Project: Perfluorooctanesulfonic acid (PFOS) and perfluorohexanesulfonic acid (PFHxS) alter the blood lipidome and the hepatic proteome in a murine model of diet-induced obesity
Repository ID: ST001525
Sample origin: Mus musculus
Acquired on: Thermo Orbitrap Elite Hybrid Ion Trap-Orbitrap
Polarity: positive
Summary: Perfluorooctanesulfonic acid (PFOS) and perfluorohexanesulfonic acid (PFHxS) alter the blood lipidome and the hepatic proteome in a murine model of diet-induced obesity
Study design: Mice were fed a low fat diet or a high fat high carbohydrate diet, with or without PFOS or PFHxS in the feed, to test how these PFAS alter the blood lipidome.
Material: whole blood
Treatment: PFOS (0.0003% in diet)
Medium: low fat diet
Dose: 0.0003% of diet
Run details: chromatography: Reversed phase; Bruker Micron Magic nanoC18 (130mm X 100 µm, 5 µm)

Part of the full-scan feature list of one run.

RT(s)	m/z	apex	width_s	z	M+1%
1507	606.370	8.6e4	20	2	53
1507	611.325	8.5e4	20	2	54
1525	611.356	2.3e5	17	2	60
1525	619.870	1.9e5	17	2	61
1525	630.861	1.3e5	17	2	55
1525	628.383	1.1e5	17	2	63
1525	622.347	1.0e5	17	2	60
1525	633.338	8.0e4	17	2	60
1542	633.369	1.8e5	20	2	62
1542	641.883	1.6e5	15	2	63
1542	650.396	8.6e4	20	2	61
1542	652.874	8.1e4	20	2	67
1542	644.360	7.1e4	20	2	59
1542	655.351	4.3e4	21	2	60
1554	655.382	1.5e5	18	2	63
1554	663.896	1.1e5	18	2	65
1554	674.886	6.1e4	18	2	61
1554	672.409	5.6e4	18	2	65
1554	666.373	4.7e4	18	2	67
1554	677.364	3.0e4	18	2	60
1568	677.395	9.0e4	17	2	70
1568	685.909	6.8e4	17	2	66
1568	696.900	3.7e4	20	2	65
1568	694.422	3.7e4	20	2	67
1580	699.408	4.7e4	18	2	69
1583	707.922	3.5e4	18	2	72
1675	413.077	3.5e4	18	1	23
1806	523.114	3.5e4	15	1	29
2009	467.102	7.4e4	249	-	-
2029	393.298	8.8e4	39	1	17
2030	359.028	1.3e5	132	1	21
2030	415.051	4.7e4	32	1	16
2036	377.263	1.2e5	39	-	-
2048	377.263	1.5e5	12	-	-
2053	427.186	3.3e5	49	1	19
2053	405.204	2.1e5	39	1	17
2053	463.130	3.3e4	39	1	26
2082	554.175	3.6e4	127	1	35
2085	487.092	1.1e5	126	1	23
2088	377.263	1.6e5	22	-	-
2107	487.109	1.5e5	104	1	16
2107	415.051	4.5e4	15	1	16
2123	425.157	3.3e4	13	1	16
2130	409.163	1.1e5	11	1	16
2134	560.131	1.5e5	71	1	55
2134	373.098	4.8e4	85	-	-
2162	376.259	5.5e6	19	1	25
2162	398.241	2.2e6	19	1	24
2162	393.286	6.5e4	13	1	13
2171	560.131	1.3e5	208	-	-
2184	506.360	1.2e5	74	1	19
2189	513.230	3.9e4	11	1	20
2189	411.122	3.4e4	11	1	21
2195	387.193	2.1e6	15	1	21
2195	409.175	2.1e6	15	1	21
2195	524.371	2.3e5	75	1	21
2199	453.173	5.0e4	17	-	-
2204	437.193	2.0e5	15	1	23
2204	415.212	6.5e4	15	1	17
2210	413.074	1.2e5	50	1	18
2224	539.210	5.9e5	14	1	25
2224	534.254	1.1e5	14	1	17
2224	517.228	6.1e4	14	1	19
2231	359.239	6.1e4	12	1	11
2235	463.131	3.7e4	59	1	25
2249	355.070	3.2e6	142	1	35
2249	485.113	1.4e6	120	1	43
2258	625.245	8.2e4	12	1	22
2288	394.162	3.1e4	10	1	15
2304	469.081	1.1e5	102	-	-
2310	487.092	1.5e5	14	1	29
2341	487.092	1.8e5	12	1	26
2341	352.340	5.5e4	107	-	-
2351	577.133	3.5e4	13	1	28
2370	411.094	1.6e6	16	1	36
2370	389.112	4.1e4	13	1	17
2426	561.110	6.9e4	13	1	32
2457	559.131	6.7e5	12	1	37
2457	815.213	1.8e5	91	1	71
2457	1111.286	1.7e5	12	1	104
2457	963.249	1.2e5	29	1	86
2457	1037.268	1.2e5	29	1	97
2457	374.097	7.4e4	43	-	-
2457	1185.304	6.9e4	29	1	114
2457	818.210	5.1e4	91	-	-
2457	799.180	4.2e4	12	1	63
2457	1189.301	3.6e4	12	1	48
2457	850.249	3.4e4	12	1	69
2457	855.204	3.1e4	29	1	72
2467	485.112	9.0e5	11	1	32
2467	445.120	7.6e5	45	1	31
2467	633.149	5.8e5	29	1	46
2467	359.028	4.3e5	11	-	-
2467	577.125	1.6e5	26	1	41
2467	889.230	1.4e5	16	1	82
2467	628.193	1.2e5	26	1	41
2467	463.129	1.0e5	20	-	-
2467	817.211	9.9e4	91	-	-
2467	360.027	8.1e4	11	-	-
2467	361.024	6.0e4	11	1	17
2467	611.166	4.4e4	20	1	45
2473	593.156	1.2e5	17	1	43
2487	373.099	5.2e5	115	-	-
2504	637.304	5.9e4	11	1	35
2515	418.996	3.0e4	46	-	-
2519	469.313	8.2e4	16	1	18
2531	352.340	3.1e5	66	1	12
2531	490.055	7.1e4	77	-	-
2531	425.288	6.1e4	17	-	-
2536	559.131	5.6e5	46	1	41
2536	633.149	2.0e5	24	1	39
2536	707.167	3.1e4	24	1	46
2560	519.138	8.8e4	70	1	33
2567	565.565	6.6e4	23	1	32
2571	352.340	3.8e5	24	1	15
2571	639.627	4.3e4	23	1	45
2571	369.351	4.0e4	18	1	24
2584	593.156	6.1e4	42	1	40
2584	628.193	3.4e4	71	1	46
2587	633.150	6.0e5	38	1	54
2595	469.081	6.1e4	20	1	24
2595	521.117	3.5e4	46	1	35
2598	543.099	5.1e4	48	1	30
2664	355.070	1.8e7	27	1	36
2664	445.120	2.2e6	42	1	43
2664	633.149	1.0e6	19	1	51
2664	373.098	7.5e5	19	-	-
2664	577.125	1.9e5	32	1	39
2664	593.156	1.5e5	16	1	46
2664	359.063	1.4e5	27	1	7
2664	628.193	1.1e5	16	1	46
2664	374.097	9.4e4	19	1	7
2680	760.582	3.4e4	19	1	46
2685	707.167	7.4e5	24	1	55
2685	543.099	1.9e5	24	1	34
2685	815.212	1.3e5	35	1	70
2685	565.565	1.3e5	19	1	41
2685	418.995	9.7e4	19	-	-
2685	855.204	5.0e4	19	1	72
2685	639.627	3.8e4	19	1	46
2685	369.351	3.6e4	28	1	26
2685	734.567	3.4e4	19	1	48
2714	352.340	5.4e5	47	1	16
2714	684.201	3.4e5	16	1	50
2714	1003.242	3.2e5	16	1	87
2714	998.286	1.4e5	16	1	84
2714	689.157	1.1e5	16	1	53
2714	521.117	9.5e4	57	-	-
2714	783.165	8.1e4	16	1	55
2714	929.223	7.6e4	16	-	-
2714	1077.259	6.7e4	16	1	97
2714	1151.278	5.5e4	16	1	115
2714	1001.285	5.3e4	16	-	-
2714	1072.304	3.6e4	16	-	-
2714	1074.304	3.3e4	16	1	65
2732	543.099	2.7e5	34	1	32
2736	522.117	3.2e4	57	-	-
2740	480.205	4.3e4	33	1	28
2752	364.357	3.1e4	46	1	28
2757	483.133	3.5e4	57	1	32
2773	685.186	3.7e4	54	-	-
2790	527.158	3.2e4	29	1	30
2818	557.151	3.2e4	65	1	46
2822	505.089	7.2e4	61	1	32
2822	369.122	5.7e4	74	-	-
2830	429.089	2.8e7	45	1	43
2830	355.070	1.4e7	70	1	36
2830	445.120	8.6e6	33	1	44
2830	707.168	4.8e6	29	1	63
2830	359.028	1.9e6	45	1	22
2830	667.176	1.7e6	29	1	55
2830	651.145	1.3e6	61	1	50
2830	702.213	1.3e6	29	1	55
2830	373.098	8.4e5	33	-	-
2830	433.082	4.2e5	41	1	14
2830	685.186	1.3e5	29	1	52
2830	374.097	9.5e4	33	1	10
2830	449.114	8.8e4	36	1	16
2830	463.131	6.9e4	29	1	22
2830	357.050	6.4e4	37	-	-
2830	723.141	5.4e4	33	1	52
2830	382.044	4.9e4	45	-	-
2830	608.393	3.8e4	123	-	-
2830	362.024	3.7e4	45	-	-
2830	375.095	3.6e4	33	-	-
2830	413.057	3.3e4	41	1	32
2843	1259.324	1.1e5	33	1	109
2847	1111.287	4.0e5	33	1	107
2847	684.202	4.0e5	65	1	54
2847	1185.305	2.3e5	33	1	113
2847	727.142	4.3e4	69	1	68
2851	963.251	4.0e6	29	1	94
2851	929.224	3.0e6	29	1	84
2851	1003.242	1.7e6	29	1	91
2851	924.270	1.5e6	29	1	88
2851	1037.268	1.3e6	29	1	102
2851	758.221	1.3e6	33	1	68
2851	998.287	8.5e5	29	1	90
2851	725.164	6.2e5	29	1	54
2851	873.202	6.1e5	29	1	77
2851	763.176	5.5e5	24	1	63
2851	1077.260	4.2e5	29	1	92
2851	947.219	3.4e5	29	1	89
2851	815.213	3.2e5	29	1	74
2851	1072.305	1.9e5	29	1	104
2851	689.157	1.9e5	61	1	53
2851	855.206	1.6e5	29	1	64
2851	1151.279	1.2e5	29	1	109
2851	685.435	9.5e4	33	1	47
2851	607.390	8.9e4	123	-	-
2851	857.185	8.3e4	29	1	80
2851	1021.237	8.2e4	29	1	95
2851	850.250	7.8e4	29	1	66
2851	1146.323	5.9e4	29	1	102
2851	1225.297	5.8e4	33	1	115
2851	1220.342	3.1e4	33	1	106
2855	893.229	1.2e6	29	-	-
2855	663.453	1.1e6	78	1	43
2855	799.181	8.1e4	29	1	78
2855	596.137	7.8e4	33	-	-
2859	764.573	4.0e5	61	1	47
2859	617.118	3.0e5	33	1	44
2859	612.163	8.2e4	33	1	45
2896	784.184	4.1e5	37	-	-
2896	779.229	1.7e5	41	-	-
2896	786.182	4.5e4	62	-	-
2908	781.187	1.9e6	37	1	74
2908	776.231	8.6e5	37	1	65
2908	785.182	1.3e5	37	-	-
2908	780.228	6.0e4	41	-	-
2913	889.232	7.3e6	46	1	89
2913	651.144	7.6e5	42	1	46
2913	873.201	7.2e5	37	1	79
2913	929.265	5.8e4	37	1	32
2929	595.137	3.7e5	45	1	41
2929	505.089	9.6e4	25	-	-
2933	617.118	2.7e5	49	1	44
2937	650.178	3.2e4	28	1	47
2946	358.066	4.9e5	84	-	-
2949	357.067	3.3e6	112	-	-
2949	369.122	7.5e4	117	1	23
2953	434.082	4.2e4	128	1	13
2970	429.089	2.4e7	119	1	43
2970	356.071	5.7e6	137	-	-
2970	447.118	2.9e6	95	1	20
2970	433.082	3.5e5	88	-	-
2970	369.352	3.1e4	76	1	29
2982	531.407	3.4e5	75	1	30
2982	537.535	1.3e5	79	1	39
2982	401.984	1.2e5	129	-	-
2982	536.165	9.6e4	44	1	37
2982	565.566	7.0e4	83	1	36
2982	557.151	5.2e4	36	1	40
2990	368.992	5.1e4	87	-	-
2994	537.227	3.0e4	79	-	-
3002	355.070	1.6e7	137	-	-
3002	373.098	6.0e5	100	1	4
3002	367.992	3.2e5	88	-	-
3002	359.063	1.2e5	137	1	11
3002	402.982	9.8e4	117	1	24
3002	402.964	6.9e4	125	1	32
3002	374.097	6.9e4	124	-	-
3002	433.089	5.7e4	67	-	-
3002	369.989	4.5e4	76	-	-
3002	368.425	4.3e4	120	1	28
3006	415.037	5.0e6	67	1	32
3006	359.028	2.3e6	95	1	18
3006	489.056	1.3e6	124	1	29
3006	507.101	5.7e5	63	1	23
3006	400.985	5.6e5	121	-	-
3006	475.003	2.2e5	137	1	31
3006	399.005	7.3e4	51	1	27
3006	413.058	5.2e4	83	1	25
3006	401.341	4.8e4	55	1	29
3006	433.064	3.5e4	43	-	-
3009	503.108	2.9e7	63	1	49
3009	741.195	1.2e7	35	1	73
3009	445.120	1.1e7	99	1	43
3009	577.126	4.8e6	51	1	53
3009	593.157	4.0e6	47	1	53
3009	519.139	2.9e6	47	1	38
3009	725.164	2.4e6	35	1	57
3009	1037.269	2.4e6	59	1	100
3009	615.139	1.8e6	35	1	41
3009	1111.287	4.3e5	51	1	106
3009	563.074	3.8e5	79	1	39
3009	1185.306	3.0e5	55	1	110
3009	418.995	2.6e5	63	1	26
3009	637.092	1.7e5	67	1	54
3009	373.080	1.6e5	63	1	17
3009	447.100	1.3e5	67	1	31
3009	1021.237	1.2e5	59	1	103
3009	1259.325	1.1e5	59	1	115
3009	549.021	1.1e5	67	1	38
3009	389.112	8.0e4	39	1	22
3009	357.049	8.0e4	59	-	-
3009	1225.298	7.8e4	35	-	-
3009	382.044	7.5e4	76	1	25
3009	358.071	7.4e4	20	-	-
3009	419.031	6.1e4	63	-	-
3009	362.024	5.6e4	72	-	-
3009	432.067	5.5e4	31	-	-
3009	711.111	5.4e4	75	1	65
3009	523.133	4.5e4	39	1	44
3009	460.951	4.0e4	104	-	-
3009	1300.317	3.2e4	39	1	114
3013	781.187	1.4e7	43	1	72
3013	1077.260	6.5e5	51	1	103
3013	815.212	4.2e5	55	1	74
3013	1003.242	4.2e5	51	1	84
3013	763.176	4.0e5	43	1	68
3013	855.204	2.1e5	47	1	68
3013	521.118	1.8e5	51	1	33
3013	799.181	1.4e5	51	1	57
3013	579.106	1.4e5	67	1	49
3013	1151.279	1.3e5	51	1	104
3013	653.123	1.2e5	67	1	55
3013	1226.298	9.8e4	31	1	84
3013	767.172	6.4e4	31	1	50
3013	801.160	5.5e4	51	1	59
3013	631.112	5.2e4	27	1	52
3013	593.597	4.6e4	71	1	41
3013	707.167	4.4e4	79	1	69
3013	841.152	4.4e4	62	1	78
3013	433.047	4.3e4	47	1	36
3013	767.136	3.8e4	31	1	55
3017	610.184	1.1e7	51	1	58
3017	776.232	4.2e6	88	1	71
3017	758.221	2.2e6	55	1	64
3017	1072.305	2.8e5	59	1	92
3017	998.286	1.7e5	59	1	86
3017	601.178	8.8e4	80	1	43
3017	1146.324	5.6e4	55	1	107
3017	798.160	4.5e4	88	-	-
3017	623.039	4.1e4	83	1	49
3017	1221.343	4.1e4	55	1	84
3017	691.136	4.0e4	92	-	-
3017	539.242	3.2e4	43	-	-
3021	467.102	2.9e6	119	-	-
3021	469.099	5.2e5	95	-	-
3021	553.389	9.0e4	47	1	25
3021	464.143	5.1e4	80	-	-
3033	1002.284	3.7e4	79	-	-
3037	468.103	1.0e6	84	-	-
3037	470.099	9.0e4	123	-	-
3037	639.628	6.1e4	91	1	52
3037	471.095	3.3e4	95	-	-
3037	479.194	3.1e4	144	-	-
3037	618.155	3.1e4	72	-	-
3041	352.340	8.5e5	52	1	16
3053	462.147	3.3e5	80	1	22
3053	478.190	1.3e5	144	-	-
3053	850.249	8.7e4	84	1	69
3053	797.159	7.5e4	88	-	-
3053	617.154	6.3e4	72	-	-
3053	803.168	4.6e4	64	1	66
3053	799.158	3.6e4	84	1	49
3073	778.231	2.2e6	84	1	42
3073	760.585	4.2e5	41	1	41
3073	786.598	1.3e5	49	1	50
3073	810.598	1.1e5	45	1	49
3073	746.605	8.4e4	45	1	45
3073	703.574	7.6e4	37	1	41
3073	788.520	7.5e4	45	1	51
3073	784.583	5.4e4	49	1	51
3073	758.569	4.8e4	45	1	50
3073	852.247	4.6e4	84	-	-
3073	790.556	4.5e4	41	1	50
3073	756.551	4.5e4	45	1	48
3073	753.612	4.5e4	45	1	41
3073	686.180	4.5e4	29	1	63
3073	720.589	3.3e4	65	1	48
3077	734.569	2.9e5	41	1	36
3077	782.566	8.9e4	41	1	44
3077	788.614	7.6e4	45	1	51
3077	597.411	6.2e4	29	1	33
3077	544.339	5.3e4	37	1	31
3077	814.630	3.1e4	61	1	49
3081	520.339	5.9e4	45	1	25
3081	395.367	4.0e4	88	1	34
3081	357.072	3.5e4	16	-	-
3147	605.549	3.3e4	110	1	39
3149	577.518	3.1e4	68	1	37
3160	451.164	2.1e5	101	1	18
3163	473.146	1.1e5	109	1	15
3163	395.102	7.9e4	74	1	12
3182	478.329	3.2e4	59	1	22
3182	496.340	3.1e4	52	1	21
3190	776.233	6.5e5	103	1	74
3190	780.228	6.6e4	88	1	29
3203	779.231	1.8e5	91	-	-
